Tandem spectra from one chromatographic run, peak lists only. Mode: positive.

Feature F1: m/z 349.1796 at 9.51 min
top (above 70% of base peak)	349.183
low (below 10%)	95.089	97.101	135.111	137.131	142.121	147.109	181.161	207.220	215.059	263.230	289.154	302.258	305.912	322.314	332.402	346.052	346.130	347.166	347.216

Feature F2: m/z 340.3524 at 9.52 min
top (above 70% of base peak)	340.357
mid (10-30%)	134.997	151.148	172.160	184.217	322.248	338.344
low (below 10%)	110.104	146.998	163.073	184.893	204.106	205.051	206.049	331.112	336.910	338.116

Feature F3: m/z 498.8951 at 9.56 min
top (above 70% of base peak)	158.965	226.952
high (30-70%)	90.977	362.928	496.567
mid (10-30%)	160.902	227.952	235.126	270.329	272.319	294.937	365.113	430.941	444.368	457.324	492.056	493.337	495.567	497.377
low (below 10%)	191.071	226.809	252.268	334.314	365.280	371.154	430.900	496.268	496.432

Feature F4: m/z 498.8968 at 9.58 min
top (above 70% of base peak)	158.964	226.952
high (30-70%)	90.976	362.926
mid (10-30%)	106.087	159.111	184.887	227.956	270.247	270.309	292.881	294.940	299.368	357.842	362.969	363.925	430.905	453.970	495.561	496.314	496.575	496.845
low (below 10%)	227.285	231.771	298.284	340.351	434.898	497.281

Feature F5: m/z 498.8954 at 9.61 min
top (above 70% of base peak)	226.952
high (30-70%)	158.962	362.926	496.568
mid (10-30%)	90.977	91.979	190.922	227.963	239.098	294.970	299.340	349.306	363.913	430.320	430.904	433.161	455.015	495.573	495.650
low (below 10%)	150.129	227.222	227.874	294.936	295.951	301.192	431.923	436.864	457.336

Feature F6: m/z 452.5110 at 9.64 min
top (above 70% of base peak)	200.244	214.252	227.205	228.268	242.279	265.969	297.334	350.347	384.243
high (30-70%)	121.098	158.967	255.939	271.319	295.351	299.352	300.276	372.256	396.436	406.995	413.266	450.317

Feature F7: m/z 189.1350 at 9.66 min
top (above 70% of base peak)	189.138
mid (10-30%)	146.092	147.936	149.120
low (below 10%)	129.990	134.104	159.075	160.108

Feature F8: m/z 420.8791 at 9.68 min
top (above 70% of base peak)	218.920	376.322
high (30-70%)	90.977	148.937	158.967	167.113	216.924	226.945	265.963	284.909	348.312	352.892	353.179	353.254	354.257	377.329	381.295	393.354	402.322	419.210	419.350
mid (10-30%)	248.244	353.150	354.906

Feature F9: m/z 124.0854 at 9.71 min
top (above 70% of base peak)	124.086
mid (10-30%)	105.955

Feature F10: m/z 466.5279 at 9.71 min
top (above 70% of base peak)	227.226	270.317	301.207	376.317	464.519
high (30-70%)	111.079	158.962	203.183	205.077	214.254	215.261	226.945	240.269	265.955	268.298	271.315	284.117	294.940	296.336	298.341	299.343	321.039	372.197	400.914	401.149	463.332	463.757	464.384

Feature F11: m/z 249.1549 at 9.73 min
top (above 70% of base peak)	249.156
mid (10-30%)	177.128	203.906	246.800
low (below 10%)	203.146

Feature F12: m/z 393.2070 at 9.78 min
top (above 70% of base peak)	393.211
mid (10-30%)	90.981	144.942	216.915	226.946	255.973	265.967	291.283	377.839	378.195	391.257
low (below 10%)	158.956	188.089	294.287	389.106	391.194

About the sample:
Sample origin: Homo sapiens
Mass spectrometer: maXis
Sample: material: hand skin swab; extract: ethanol-water (1:1); time: 4 months after first collection (Time2); method: maXis Impact, ESI positive
Study: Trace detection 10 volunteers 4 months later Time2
